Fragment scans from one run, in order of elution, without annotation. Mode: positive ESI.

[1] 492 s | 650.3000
s [>50%]: m/z 177.089
m [10-50%]: m/z 105.031, 178.094, 201.111, 327.253, 337.103, 377.194, 401.214
w [<10%]: m/z 328.185, 601.322

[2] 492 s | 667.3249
s [>50%]: m/z 177.090
m [10-50%]: m/z 105.033, 111.042, 178.092, 201.109, 327.251, 377.195, 401.213
w [<10%]: m/z 255.159, 328.252

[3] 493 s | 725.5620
s [>50%]: m/z 365.134
m [10-50%]: m/z 141.162, 223.144, 363.300, 366.137
w [<10%]: m/z 163.073, 343.152, 344.154

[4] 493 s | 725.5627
s [>50%]: m/z 365.134
m [10-50%]: m/z 141.163, 223.143, 363.300, 366.137
w [<10%]: m/z 163.074, 343.149

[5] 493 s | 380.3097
s [>50%]: m/z 141.162
m [10-50%]: m/z 142.164, 223.145, 363.301
w [<10%]: m/z 99.114, 130.077, 149.022, 205.198, 255.176, 314.055

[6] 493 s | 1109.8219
s [>50%]: m/z 385.283, 747.577
m [10-50%]: m/z 245.126, 386.285, 748.582, 749.582
w [<10%]: m/z 387.287, 403.293

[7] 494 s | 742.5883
s [>50%]: m/z 223.144, 363.301, 385.283
m [10-50%]: m/z 141.163, 364.305
w [<10%]: m/z 173.152, 224.146, 245.128, 365.133, 725.595

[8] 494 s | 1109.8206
s [>50%]: m/z 385.282, 747.579
m [10-50%]: m/z 245.126, 386.285, 748.582
w [<10%]: m/z 749.584

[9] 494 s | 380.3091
s [>50%]: m/z 141.163
m [10-50%]: m/z 142.166, 223.144, 363.299
w [<10%]: m/z 99.116, 111.019, 173.136, 179.085, 185.059, 380.310

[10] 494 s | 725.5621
s [>50%]: m/z 365.134
m [10-50%]: m/z 141.161, 223.144, 363.302, 366.137
w [<10%]: m/z 163.074, 343.150, 364.298

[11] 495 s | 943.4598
s [>50%]: m/z 177.088, 199.167
m [10-50%]: m/z 200.170, 499.306, 545.232, 578.290, 599.286, 799.392, 939.544, 940.553

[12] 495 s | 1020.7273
s [>50%]: m/z 115.113, 117.089, 173.148, 231.196
m [10-50%]: m/z 232.197, 291.191, 365.133, 441.371, 1016.820, 1018.715

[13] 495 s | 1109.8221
s [>50%]: m/z 385.283, 747.579
m [10-50%]: m/z 245.125, 386.286, 748.583
w [<10%]: m/z 387.288, 749.585

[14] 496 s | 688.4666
s [>50%]: m/z 227.124, 397.220, 415.234, 685.390
m [10-50%]: m/z 325.194, 416.234, 483.363, 653.463, 671.459, 686.389

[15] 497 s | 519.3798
s [>50%]: m/z 510.892, 511.395
m [10-50%]: m/z 115.110, 173.152, 177.091, 231.193, 289.235, 511.896, 513.366, 513.868

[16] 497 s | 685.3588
s [>50%]: m/z 105.032, 177.088, 321.110, 325.195, 385.284
m [10-50%]: m/z 178.093, 323.151, 342.268, 543.374, 545.241

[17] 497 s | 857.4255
s [>50%]: m/z 177.089, 545.233
m [10-50%]: m/z 105.032, 111.042, 313.234, 499.299, 535.324, 599.281, 745.341, 746.341

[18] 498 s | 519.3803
s [>50%]: m/z 510.890
m [10-50%]: m/z 115.110, 173.153, 231.194, 233.173, 269.718, 511.392, 511.893, 513.369, 513.871

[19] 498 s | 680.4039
s [>50%]: m/z 177.090
m [10-50%]: m/z 105.032, 178.093, 201.110, 341.266, 342.270, 365.134, 377.194, 541.372, 663.413

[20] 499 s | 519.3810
s [>50%]: m/z 510.890
m [10-50%]: m/z 115.109, 117.088, 173.152, 298.738, 511.391, 511.890, 513.367, 513.871
w [<10%]: m/z 231.194

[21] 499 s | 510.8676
s [>50%]: m/z 115.110, 173.151
m [10-50%]: m/z 117.089, 175.131, 214.152, 231.193, 233.172, 269.716, 270.217, 327.754

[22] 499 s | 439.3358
s [>50%]: m/z 95.084, 109.100, 119.086, 159.109, 163.115, 189.169, 257.091, 351.267, 423.367, 436.356

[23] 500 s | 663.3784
s [>50%]: m/z 177.089, 341.266, 377.194
m [10-50%]: m/z 105.031, 178.092, 342.269, 378.194, 541.370
w [<10%]: m/z 111.043, 661.355

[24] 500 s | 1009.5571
s [>50%]: m/z 177.087, 215.119, 669.331, 709.416, 737.402, 898.474, 911.628, 912.645, 1005.653
m [10-50%]: m/z 111.044

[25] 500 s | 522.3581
s [>50%]: m/z 510.890, 511.392, 513.368, 519.905
m [10-50%]: m/z 173.153, 231.193, 511.895, 514.375, 519.402, 520.403

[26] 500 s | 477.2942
s [>50%]: m/z 101.097, 116.056, 222.114, 233.191, 237.216, 241.159, 365.186, 435.368
m [10-50%]: m/z 199.157, 383.300

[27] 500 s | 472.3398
s [>50%]: m/z 153.053, 171.062, 283.187
m [10-50%]: m/z 97.064, 284.193
w [<10%]: m/z 144.096, 154.056, 172.070, 202.171, 286.225

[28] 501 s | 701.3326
s [>50%]: m/z 337.103, 338.108, 603.443, 604.445
m [10-50%]: m/z 163.074, 245.139, 259.164, 267.159, 585.429, 698.542

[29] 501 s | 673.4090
s [>50%]: m/z 111.044, 129.052, 175.013, 177.087, 273.168, 281.253, 295.149, 313.159, 353.157, 598.487

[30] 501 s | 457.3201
s [>50%]: m/z 109.100, 119.078, 123.042, 165.159, 171.057, 199.090, 253.065, 337.299, 439.205, 455.245

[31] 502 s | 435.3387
s [>50%]: m/z 141.161, 155.045, 295.202
m [10-50%]: m/z 127.151, 137.035, 142.164, 223.144, 231.232, 277.189, 296.203

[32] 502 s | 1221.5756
s [>50%]: m/z 177.088, 999.493, 1000.493
m [10-50%]: m/z 105.032, 201.111, 377.194, 401.216, 545.238, 1017.504, 1081.473

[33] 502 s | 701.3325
s [>50%]: m/z 337.099, 603.438
m [10-50%]: m/z 107.047, 117.090, 163.073, 267.155, 338.110, 343.155, 401.231, 604.446

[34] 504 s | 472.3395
s [>50%]: m/z 171.063
m [10-50%]: m/z 125.058, 153.053, 172.068, 283.188
w [<10%]: m/z 97.064, 107.047, 135.043, 189.072, 395.314

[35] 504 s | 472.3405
s [>50%]: m/z 171.064
m [10-50%]: m/z 153.054, 283.188
w [<10%]: m/z 107.048, 125.058, 135.042, 172.066, 189.074, 395.310

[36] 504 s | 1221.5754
s [>50%]: m/z 999.493
m [10-50%]: m/z 177.088, 201.109, 377.196, 799.401, 1000.493, 1001.498, 1017.497, 1018.510, 1081.474

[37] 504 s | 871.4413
s [>50%]: m/z 177.089, 435.363, 560.383
m [10-50%]: m/z 105.032, 477.309, 478.321, 495.292, 545.234, 599.277, 774.589

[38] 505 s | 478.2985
s [>50%]: m/z 100.086, 107.047, 125.058, 149.131, 151.026, 190.137, 195.040, 260.045, 365.190, 435.356

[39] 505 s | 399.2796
s [>50%]: m/z 259.139
m [10-50%]: m/z 111.043, 123.116, 127.115, 163.139, 199.072, 207.174, 219.170, 245.124, 278.949

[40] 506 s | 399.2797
s [>50%]: m/z 245.125
m [10-50%]: m/z 105.067, 111.115, 163.152, 199.068, 203.028, 219.214, 259.138, 285.250, 337.108

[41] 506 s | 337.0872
s [>50%]: m/z 114.092, 137.132, 303.306, 321.308
m [10-50%]: m/z 93.073, 138.139, 139.113, 149.130, 212.206, 335.156

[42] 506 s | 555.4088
s [>50%]: m/z 236.126, 254.136, 366.262
m [10-50%]: m/z 162.123, 218.120, 237.128, 323.291, 367.263, 369.213, 553.386

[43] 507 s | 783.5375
s [>50%]: m/z 393.296
m [10-50%]: m/z 394.301, 413.265, 414.268
w [<10%]: m/z 391.282, 395.301

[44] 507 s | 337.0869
s [>50%]: m/z 113.091, 133.099, 205.025, 229.945, 238.225, 261.741, 318.188, 321.314, 335.209

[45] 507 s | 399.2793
s [>50%]: m/z 396.366, 397.373
m [10-50%]: m/z 134.106, 159.116, 199.149, 241.192, 247.232, 275.207, 301.282, 330.316

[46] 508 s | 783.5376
s [>50%]: m/z 393.296
m [10-50%]: m/z 394.299, 413.265, 414.268
w [<10%]: m/z 395.300

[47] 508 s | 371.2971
s [>50%]: m/z 129.053
m [10-50%]: m/z 111.044, 147.063, 368.425
w [<10%]: m/z 130.061, 185.991, 241.174, 259.191, 335.162, 369.426

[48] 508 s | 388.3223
s [>50%]: m/z 149.022
m [10-50%]: m/z 129.053, 167.033
w [<10%]: m/z 111.042, 121.028, 147.063, 241.179, 259.188, 279.152

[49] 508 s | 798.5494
s [>50%]: m/z 149.022, 391.283, 413.265
m [10-50%]: m/z 279.156, 392.286
w [<10%]: m/z 150.025, 167.031, 261.147, 280.162, 393.289

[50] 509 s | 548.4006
s [>50%]: m/z 539.912
m [10-50%]: m/z 173.152, 231.194, 269.715, 298.738, 540.413, 540.914, 541.410, 542.390, 542.892

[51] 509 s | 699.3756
s [>50%]: m/z 105.033, 177.088
m [10-50%]: m/z 101.059, 111.042, 163.074, 261.109, 337.104, 356.281, 357.290, 378.194

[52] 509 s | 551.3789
s [>50%]: m/z 539.912, 540.414, 548.424, 548.927, 549.428
m [10-50%]: m/z 173.152, 231.192, 540.914, 542.387, 542.891

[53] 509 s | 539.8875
s [>50%]: m/z 173.152, 231.192
m [10-50%]: m/z 115.109, 117.092, 214.153, 233.170, 243.178, 269.719, 270.217, 298.740

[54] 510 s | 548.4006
s [>50%]: m/z 539.912, 540.414
m [10-50%]: m/z 115.111, 117.090, 173.152, 231.193, 540.915, 541.418, 542.388, 542.890

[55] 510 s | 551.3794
s [>50%]: m/z 539.912, 540.413, 548.423, 548.927
m [10-50%]: m/z 115.110, 173.152, 231.193, 540.916, 542.389, 549.427

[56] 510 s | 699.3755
s [>50%]: m/z 105.032, 177.089, 178.094, 337.105, 378.196
m [10-50%]: m/z 307.178, 321.108, 356.284, 577.364, 696.464

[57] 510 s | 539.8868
s [>50%]: m/z 173.151, 231.191
m [10-50%]: m/z 115.111, 175.130, 233.171, 243.174, 269.718, 289.235, 298.740, 347.278

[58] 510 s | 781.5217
s [>50%]: m/z 391.279, 413.263
m [10-50%]: m/z 392.283, 393.289, 414.267
w [<10%]: m/z 149.018, 377.315, 423.813, 777.568, 778.484

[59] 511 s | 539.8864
s [>50%]: m/z 115.111, 173.152, 233.172
m [10-50%]: m/z 175.134, 231.195, 241.200, 243.173, 269.720, 272.197, 298.739

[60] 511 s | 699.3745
s [>50%]: m/z 105.032, 147.118, 177.087, 178.090
m [10-50%]: m/z 123.047, 129.055, 309.171, 328.191, 355.283, 356.278

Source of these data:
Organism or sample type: Homo sapiens
Instrument: maXis
Study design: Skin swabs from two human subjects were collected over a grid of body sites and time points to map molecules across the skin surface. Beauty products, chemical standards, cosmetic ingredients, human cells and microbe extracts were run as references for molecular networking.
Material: skin swab
Study: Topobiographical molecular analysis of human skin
